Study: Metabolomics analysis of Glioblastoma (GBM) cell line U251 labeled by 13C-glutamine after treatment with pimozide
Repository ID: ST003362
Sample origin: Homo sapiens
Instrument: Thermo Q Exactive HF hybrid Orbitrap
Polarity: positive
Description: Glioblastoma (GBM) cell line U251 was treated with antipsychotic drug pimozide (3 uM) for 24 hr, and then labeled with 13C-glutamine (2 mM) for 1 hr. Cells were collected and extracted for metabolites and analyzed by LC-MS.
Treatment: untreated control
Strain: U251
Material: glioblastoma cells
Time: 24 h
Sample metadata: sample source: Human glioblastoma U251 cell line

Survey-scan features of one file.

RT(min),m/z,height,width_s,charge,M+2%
10.08,242.099,3.5e7,4,1,1
10.08,461.209,9.9e6,2,1,4
10.08,258.073,6.9e6,4,1,7
10.08,161.029,1.9e6,45,-,-
10.08,278.171,1.6e6,3,-,-
10.09,60.044,4.1e6,367,-,-
10.09,202.107,1.4e6,3,1,-
10.09,212.149,1.7e6,18,1,-
10.10,184.045,6.0e6,42,1,-
10.10,202.056,2.7e6,41,-,-
10.20,195.122,1.4e7,18,1,-
10.20,142.035,5.0e6,45,-,-
10.20,165.050,3.4e6,35,1,-
10.20,217.104,2.3e6,19,1,-
10.24,232.154,1.6e6,4,1,-
10.39,232.154,1.8e7,3,1,23
10.67,72.081,2.5e7,10,-,-
10.67,89.107,2.2e7,10,1,-
10.79,205.097,1.2e7,4,1,1
10.79,188.070,6.7e6,3,1,1
10.82,298.096,6.8e6,3,1,4
10.82,261.130,1.4e6,6,-,-
10.84,240.152,1.6e6,6,1,-
10.84,256.175,7.9e6,6,1,-
10.85,239.148,1.4e7,6,-,-
11.11,112.112,2.8e6,32,-,-
11.13,146.165,7.9e7,32,1,-
11.13,129.138,7.7e6,32,-,-
11.21,227.175,4.3e6,3,1,-
11.21,136.073,1.5e6,4,1,-
11.21,114.091,2.5e8,4,1,-
11.48,300.201,1.1e7,3,1,2
11.48,283.174,2.9e6,3,1,2
11.88,246.169,5.9e6,4,1,1
11.90,292.157,1.5e6,4,1,33
11.93,118.086,1.7e6,626,-,-
11.96,160.598,5.8e7,8,2,-
11.96,161.596,1.9e7,8,2,-
11.96,320.187,1.2e8,7,1,32
11.97,122.081,3.2e6,102,1,-
